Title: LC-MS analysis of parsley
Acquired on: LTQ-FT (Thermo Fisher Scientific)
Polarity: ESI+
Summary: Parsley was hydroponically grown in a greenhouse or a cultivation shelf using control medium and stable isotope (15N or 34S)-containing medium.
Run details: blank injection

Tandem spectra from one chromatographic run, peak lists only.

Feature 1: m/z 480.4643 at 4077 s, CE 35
462.4044 100
463.0568 69
463.7409 34
381.2519 33
418.4512 28
439.2123 27
423.2994 25
460.3717 24
407.1133 18
319.3159 17
382.3134 17
376.3256 16
444.7930 14
251.2532 13
435.4194 13
361.4425 13
195.0494 12
451.0311 12
337.3066 11
325.2672 11
445.5461 11
416.9780 11
350.3229 10
204.9567 9
240.8191 9
424.3518 8
461.1874 8
153.1097 7

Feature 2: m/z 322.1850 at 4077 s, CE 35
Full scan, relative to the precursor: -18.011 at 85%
304.1366 100
304.9078 36
303.3343 32
291.1488 21
281.1291 19
111.1046 17
248.0765 16
263.9142 12
169.0396 11
113.0267 11
276.7345 10
191.0468 8
266.2535 8
99.0267 8
276.1204 8
294.7820 7
279.9607 7
157.0981 6
193.9157 6
265.0220 5
177.2122 5
232.8976 5
221.1737 5
192.9926 5
237.8281 4
122.1458 4

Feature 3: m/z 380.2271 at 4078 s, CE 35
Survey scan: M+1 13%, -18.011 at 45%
362.3570 100
321.3319 37
363.1363 34
280.0170 24
329.0764 14
123.1138 14
221.1277 13
306.0567 12
331.1830 12
148.9544 8
338.8683 6
136.9482 6
340.3916 6
344.2306 6
198.0939 6
240.2155 5
210.1324 5
223.1422 5
111.0019 4
343.2752 4

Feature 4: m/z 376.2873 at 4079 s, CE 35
358.3097 100
340.9617 35
359.2718 28
339.8577 22
334.7460 13
330.8486 12
284.3508 10
312.1696 9
301.1481 8
298.9783 8
168.9765 8
280.8685 7
266.1810 7
313.0822 7
123.0224 7
132.8893 6
326.9045 6
121.1012 6
341.8580 6
301.8552 5
113.1530 5
285.0499 5

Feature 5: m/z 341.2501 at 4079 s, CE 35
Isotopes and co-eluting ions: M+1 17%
323.2557 100
247.2596 5

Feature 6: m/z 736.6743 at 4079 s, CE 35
722.8975 100
431.0033 83
434.0341 75
574.0976 74
588.3780 36
648.3656 34
718.5931 31
676.3503 29
555.5237 28
595.4404 23
494.2685 23
691.4466 21
450.0457 20
517.2375 20
371.4592 18
388.3276 16
664.5814 16
719.3088 16

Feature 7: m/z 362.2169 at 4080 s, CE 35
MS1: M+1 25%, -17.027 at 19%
345.1673 100
343.9692 79
331.0348 71
318.6730 67
327.2525 59
123.0090 34
238.9257 34
292.2274 34
321.2878 31
254.7179 26
275.2048 25
312.9187 23
276.0941 22
229.9508 21
300.2381 19
268.2403 17
193.0190 16
112.8845 15
168.8598 14
177.0560 14
324.0418 13
274.1372 12
334.3134 11
163.0717 10
220.8868 10
170.9094 10
317.0558 9
227.2391 9

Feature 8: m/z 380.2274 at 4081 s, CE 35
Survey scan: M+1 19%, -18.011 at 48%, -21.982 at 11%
362.3333 100
363.2462 53
345.0331 25
339.1209 17
297.1149 15
292.3573 13
321.3766 12
320.3412 11
222.0661 10
357.1537 9
371.9548 9
280.2372 8
338.3842 8
302.1753 7
255.2994 6
152.8970 6
331.0330 6
234.1997 5
332.2039 5
323.1281 4

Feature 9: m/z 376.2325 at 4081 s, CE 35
358.4344 100
359.2368 43
340.7467 26
340.0187 23
326.9573 19
199.0363 17
307.1534 16
330.3119 16
123.0745 15
277.3133 13
124.9345 11
255.1454 11
320.1898 11
129.0621 10
254.1306 10
227.0392 9
127.0294 9
331.3110 9
333.1635 9
167.1857 8
285.1276 7
282.2001 7
292.8960 7
313.3205 7
309.3134 7
117.0240 6
151.0033 6
169.0982 6

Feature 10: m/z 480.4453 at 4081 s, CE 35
463.2584 100
462.4337 64
157.1315 33
423.4958 33
445.3409 28
436.4119 24
341.0405 21
322.1949 19
361.1851 17
406.3333 16
342.0332 15
422.0962 15
345.1251 14
326.0684 13
465.5017 11
227.0443 11
399.0766 11
452.2074 11
368.0669 10
235.0595 10
280.9896 10
207.2216 10
427.3195 10
318.0426 9
338.8260 9
391.3604 8
379.2025 8
288.1954 8

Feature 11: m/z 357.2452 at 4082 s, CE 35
339.2747 100
321.3052 8

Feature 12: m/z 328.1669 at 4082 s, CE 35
309.2084 100
310.1674 78
311.0174 23
249.1426 12
213.0601 9
292.2463 7
169.0957 7
227.2384 7
142.9383 6
128.9486 6
286.8199 6
155.0802 6
293.3009 4

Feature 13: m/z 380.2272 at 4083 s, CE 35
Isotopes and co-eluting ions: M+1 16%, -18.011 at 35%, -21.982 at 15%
362.0806 100
362.9046 89
361.2340 23
358.1268 18
336.7262 17
346.3904 12
254.2836 11
322.3666 11
121.0168 9
264.0195 8
127.0802 7
141.1191 7
364.3577 7
116.9227 7
334.7234 7
338.9693 7
317.8026 6
190.0957 6
344.1919 6
251.2321 6
293.2210 6
363.6597 6
328.6750 6
326.9182 5
256.3186 5
353.2251 5
326.1903 5
150.1887 5

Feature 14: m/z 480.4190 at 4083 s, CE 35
462.3247 100
463.3451 58
444.6789 29
436.1469 26
438.7507 19
407.7542 19
323.8873 17
421.7371 15
395.2369 14
307.2254 13
309.2976 12
420.2394 12
380.0670 12
434.0383 11
390.4243 10
410.3056 9
429.2998 9
411.8378 9
167.0672 8
417.1343 8
249.2203 8
210.8908 8
471.3852 7
305.8594 7
275.1750 7
227.0347 6
423.4124 6
251.0714 6

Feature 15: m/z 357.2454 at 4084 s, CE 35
339.3078 100
321.3055 5

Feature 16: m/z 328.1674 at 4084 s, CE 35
309.2667 100
310.2050 56
311.0767 22
249.1531 13
128.8621 8
213.1714 8
297.2197 7
286.7551 7
169.0938 6
142.8718 6
281.1857 5
282.2288 5
292.3209 4
131.1105 4
122.8788 4
239.2032 4
251.9439 4
291.3334 4

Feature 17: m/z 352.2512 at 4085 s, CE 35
184.0052 100
165.9982 36
334.3442 15
214.2162 11

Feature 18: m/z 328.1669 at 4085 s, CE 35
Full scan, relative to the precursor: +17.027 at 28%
309.2417 100
310.2059 81
311.1302 20
129.0341 10
248.9116 8
296.8588 8
213.1800 8
199.0042 6
282.3483 6
183.0901 5
249.8163 5
286.8328 4
293.1672 4

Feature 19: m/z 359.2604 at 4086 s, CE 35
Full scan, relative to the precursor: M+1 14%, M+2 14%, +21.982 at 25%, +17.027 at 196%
341.2117 100
323.2914 11
251.2525 7
247.1886 4

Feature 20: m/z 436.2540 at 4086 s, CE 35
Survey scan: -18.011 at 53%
417.8488 100
390.0204 45
237.0268 34
340.9182 34
378.2967 28
407.4672 28
419.4051 27
336.8830 26
392.0631 24
211.7818 20
391.0084 17
394.8543 17
369.2131 16
219.1706 16
374.3787 15
161.1699 15
150.8804 13
157.0415 12
269.1952 12
335.1698 11
141.0367 11
199.1404 10
413.1789 9
367.1516 9
138.9887 8
404.4825 8
318.8504 7
375.9037 7

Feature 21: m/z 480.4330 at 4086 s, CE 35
463.3209 100
462.2011 91
445.2033 55
421.2206 47
439.1215 44
308.2760 33
168.9070 26
297.1115 24
391.3490 23
406.3262 22
398.6954 21
423.4680 20
400.2879 17
348.3119 16
325.1362 16
309.1270 15
431.4239 15
257.2164 13
402.3314 13
422.3599 12
174.9650 12
424.4181 10
351.9196 9
321.2463 9
448.2701 9
395.3582 8
390.7447 8
435.3092 8

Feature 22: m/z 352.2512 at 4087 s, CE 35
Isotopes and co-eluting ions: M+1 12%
184.0090 100
165.9467 33
334.2985 17

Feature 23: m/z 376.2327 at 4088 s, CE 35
313.2560 100
330.3107 67
359.3374 51
288.1137 49
197.2387 43
111.1149 40
341.1730 33
137.1369 28
191.1149 23
284.2743 23
140.9773 21
209.9425 20
225.0937 20
319.2825 19
196.2076 19
326.6961 19
310.1032 18
352.6862 18
345.0894 17
127.0633 16
311.1802 16
333.2284 15
112.8780 14
192.9884 13
239.1667 13
330.9408 12
298.2231 11
218.2437 7

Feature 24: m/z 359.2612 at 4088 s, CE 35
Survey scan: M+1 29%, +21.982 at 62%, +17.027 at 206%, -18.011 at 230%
341.1913 100
323.2014 24
313.0399 6
273.0150 4

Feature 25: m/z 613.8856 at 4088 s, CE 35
595.5073 100
596.4174 69
512.2345 30
267.3306 28
567.3303 28
499.1954 27
500.2965 24
575.5327 23
517.8158 23
576.5048 21
441.4097 21
594.4258 21
604.3227 19
384.1636 18
404.1218 18
425.4388 17
283.1981 17
354.2811 17
288.9765 17
509.3608 16
526.3661 15
445.0203 14
539.4388 14
478.1111 14
577.4488 13
483.5635 13
213.2262 13
511.3082 13

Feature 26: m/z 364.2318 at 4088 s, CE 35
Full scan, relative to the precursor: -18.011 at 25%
346.1973 100
224.2485 14
347.1175 13
241.9206 11
234.2279 11
328.1248 11
131.0901 10
265.1469 7
235.1276 6
333.0773 6
304.3542 6
268.0817 6
294.2773 5
334.3008 5
222.0414 5
115.1010 4
246.0389 4
314.7489 4

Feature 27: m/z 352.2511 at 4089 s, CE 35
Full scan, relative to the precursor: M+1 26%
184.0075 100
166.0454 26
334.1420 12
214.2651 12

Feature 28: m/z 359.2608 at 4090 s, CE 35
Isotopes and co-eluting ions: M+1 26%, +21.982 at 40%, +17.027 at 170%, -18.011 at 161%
341.2303 100
315.1257 7
342.1304 7
323.2878 6
317.8878 5
317.0953 5
251.2496 4

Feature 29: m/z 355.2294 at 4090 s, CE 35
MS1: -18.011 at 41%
337.2799 100
313.8711 12
267.0319 6

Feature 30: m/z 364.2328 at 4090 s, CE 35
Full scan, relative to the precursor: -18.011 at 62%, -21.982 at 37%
346.1929 100
276.0708 20
347.3585 20
122.8425 20
329.0369 19
323.2237 17
328.1766 15
287.3364 12
118.9327 9
115.0635 9
332.0071 8
322.2273 8
237.8947 8
157.0753 7
172.0126 7
163.1873 6
340.9244 6
275.1507 6
185.1632 6
164.8838 5
311.3344 5
131.0239 5
176.1684 5
195.1367 5
315.2812 5
180.1404 4
320.0822 4
207.0442 4

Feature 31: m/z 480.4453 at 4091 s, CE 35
463.2116 100
462.1882 65
434.4121 47
438.8680 27
417.0879 19
306.9059 19
407.1727 17
380.4191 16
429.1698 16
361.4044 15
444.8886 13
470.7888 12
385.2249 11
406.3961 10
251.1181 10
321.1199 10
392.2896 9
403.4112 9
340.3536 8
258.7733 8
473.2337 8
427.3146 8
423.0658 7
270.9202 7
413.3357 7
399.3275 6
394.7759 6
378.1107 6

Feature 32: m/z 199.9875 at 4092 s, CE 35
158.9016 100

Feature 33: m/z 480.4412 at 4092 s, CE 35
463.3766 100
417.2395 31
438.8552 30
286.1711 28
444.5237 26
462.4131 25
242.9238 23
461.7690 20
350.8588 20
430.1842 19
393.2734 18
356.9434 17
454.7907 17
433.7759 16
423.2096 16
445.4152 15
274.2711 14
203.2608 13
379.0978 13
379.9789 13
283.2982 11
198.9456 10
338.3611 10
279.1700 9
452.0616 9
222.0210 8
394.3593 8
408.9847 7

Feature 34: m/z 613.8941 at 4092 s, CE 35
595.3063 100
383.3270 36
310.3631 19
539.2394 18
592.1084 17
605.4528 17
596.2336 16
467.2021 16
567.2901 14
251.1775 14
325.3934 13
497.1820 12
346.3936 12
552.6711 12
461.7813 12
409.9983 12
569.2335 11
554.3643 10
422.2925 9
426.2507 8
555.5264 8
358.9539 7
388.3419 7
536.9514 7
577.3572 7
361.2192 7
553.5013 7
411.1508 7

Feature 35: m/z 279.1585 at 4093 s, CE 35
221.0923 100
235.0654 96
261.1399 96
204.9730 95
192.9517 59
263.0139 50
149.0019 26
206.9563 25
236.9546 24
201.0067 23
233.2228 23
243.2680 21
195.1075 20
253.0805 20
251.2173 16
219.2073 16
182.9016 15
94.9786 13
135.1643 12
237.9585 11
224.9970 10
145.0212 9
161.0779 8
123.0547 8
174.8892 8
179.0981 7
151.0421 7
209.0753 6

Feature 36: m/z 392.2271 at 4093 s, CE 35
148.9816 100
374.3878 52
278.8915 35
150.0192 31
167.0469 29
167.9837 27
375.2474 26
279.8508 26
357.1772 15
343.0053 15
261.8533 10
123.1302 10
210.9426 8
261.1035 8
232.9979 8
269.1899 7
333.9471 6
336.3571 5
227.1243 5
260.2173 5
341.0487 5
175.0372 4
324.2298 4
360.7793 4
245.0916 4
305.2597 4

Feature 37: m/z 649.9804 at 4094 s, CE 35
631.6199 100
568.2176 35
632.6394 32
380.9811 30
534.9901 30
460.8498 24
600.1646 23
397.1854 23
386.8848 19
450.2180 18
619.5652 15
444.0558 15
572.5101 14
497.3571 14
416.3414 13
521.1852 11
255.1822 10
552.4344 10
402.1935 9
505.5142 8
527.6197 8
575.4011 7
518.5235 6
431.1859 6
283.0161 6
380.0521 6
531.0644 6

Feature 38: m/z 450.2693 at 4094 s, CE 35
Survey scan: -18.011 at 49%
432.2689 100
435.3018 17
376.3512 13
433.2120 13
390.2527 12
371.6625 11
406.2621 11
310.9372 11
363.0507 9
399.3138 9
369.2012 9
160.0805 7
349.4215 7
396.7956 7
252.9491 7
264.2641 6
195.1834 6
342.8108 6
403.6771 6
294.1054 6
226.7692 5
226.0261 5
360.3925 5
249.1976 4
377.9898 4
391.0010 4

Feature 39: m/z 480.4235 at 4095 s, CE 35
462.4279 100
463.2969 45
340.3297 25
255.0447 22
434.1096 20
310.2334 17
444.0936 15
406.7868 13
393.3748 13
321.6681 13
307.2350 12
470.9602 12
195.0508 11
266.9196 10
445.0929 10
239.0327 10
363.2892 10
423.2895 10
436.3937 10
324.3831 9
254.0289 9
149.0623 9
351.2687 8
276.9757 7
439.0526 7
202.9928 7
439.8924 7
420.3602 7

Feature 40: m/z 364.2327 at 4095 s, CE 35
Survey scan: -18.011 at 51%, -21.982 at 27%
346.1927 100
347.1278 33
328.2066 29
287.1294 27
224.0632 14
209.0433 12
237.2817 11
227.0304 10
292.1642 10
186.2121 9
263.2909 9
328.8345 9
293.1693 9
137.1205 7
188.8756 7
164.8870 6
324.0209 5
173.0942 5
132.9008 4
110.0810 4

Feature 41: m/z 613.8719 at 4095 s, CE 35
595.2968 100
351.2842 48
592.1199 47
367.1210 45
551.9655 37
553.2868 33
577.2468 30
555.4962 29
539.1072 29
441.2142 26
249.1877 25
406.9852 24
263.2350 22
596.5854 20
482.2637 20
521.0821 19
420.3422 19
256.7831 18
481.3616 17
357.0494 17
295.1733 16
560.5536 14
343.2660 14
381.3334 13
383.4374 13
467.1090 13
370.4189 13
517.9738 12

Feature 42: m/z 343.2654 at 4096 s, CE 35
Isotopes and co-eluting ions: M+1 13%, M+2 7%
325.2209 100

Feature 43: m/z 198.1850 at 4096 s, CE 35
96.9138 100
82.9706 90
94.9308 59
107.0536 58
121.0377 56
68.9750 47
80.9615 46
99.9621 41
110.9882 38
93.0264 36
114.0365 33
125.0220 22
78.9455 21
128.1300 20
86.0143 18
109.0487 17
180.0471 17
67.0019 17
72.0345 15
163.1302 14
142.1111 13
139.0538 13
135.1086 12
156.1691 11
124.1199 11
138.1658 10
71.0501 9
123.1109 8

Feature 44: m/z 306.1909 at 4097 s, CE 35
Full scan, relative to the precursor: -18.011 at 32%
288.2773 100
289.0687 96
242.9279 22
168.9249 21
287.1130 20
113.0012 17
123.0119 9
241.0581 9
247.0383 8
97.1145 8
199.1365 7
100.8846 7
166.1825 6
265.1570 6
222.0439 6
250.2616 6
195.0463 5
194.1393 5
229.1555 5
234.7950 5
187.0442 5
237.1630 4
159.1211 4

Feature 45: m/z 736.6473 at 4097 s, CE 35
487.8920 100
672.9910 88
508.0473 84
700.4275 74
597.9849 70
283.1747 66
691.2011 57
527.2377 54
619.7614 53
259.2721 50
549.9028 49
478.8992 46
463.3170 40
400.9451 39
718.6295 38
611.2957 38
430.8146 36
270.9323 30
722.0314 28
654.8630 28
459.3417 20

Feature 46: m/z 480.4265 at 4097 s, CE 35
462.4380 100
463.3388 70
420.2802 59
422.2847 37
430.4843 35
421.2098 34
434.6612 23
383.1787 22
194.9815 20
393.4322 20
423.3714 20
378.1809 16
364.3358 15
437.2692 15
363.6568 14
436.2972 14
409.3127 13
399.0511 13
337.0589 12
214.9425 12
445.1855 12
299.1567 11
259.2383 11
444.5015 10
406.3986 10
156.9095 10
376.3506 9
440.4216 9

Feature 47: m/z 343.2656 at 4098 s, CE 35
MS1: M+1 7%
325.2545 100
307.2702 6

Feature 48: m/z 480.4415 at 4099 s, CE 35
462.4199 100
423.3045 20
463.5241 14
364.2583 12
422.4800 12
282.3441 11
390.3906 10
444.2910 10
426.4114 9
305.9672 9
199.2398 8
392.7182 8
387.2086 7
308.2269 7
446.4071 7
434.3770 7
406.2988 7
238.0217 6
416.1106 6
439.0500 6
238.9333 6
358.1907 6
277.1907 6
290.9548 6
380.7038 6
464.9307 6
382.3286 5
435.1898 5

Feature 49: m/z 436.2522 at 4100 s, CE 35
418.2639 100
419.1106 92
390.6878 48
400.8626 19
350.3351 19
216.1285 17
341.2963 16
391.3160 12
378.1648 11
315.9801 11
238.9539 11
406.2552 11
293.0637 10
185.1114 9
333.3133 9
183.1568 9
394.9207 9
336.8274 8
377.3983 7
361.9500 7
383.2754 7
200.9916 6
391.9779 5
163.0999 5
202.1224 5
159.1339 5
342.0576 5
404.7718 4

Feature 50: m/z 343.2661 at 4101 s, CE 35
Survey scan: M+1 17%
325.2014 100

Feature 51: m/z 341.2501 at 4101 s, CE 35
323.2271 100
135.1389 4
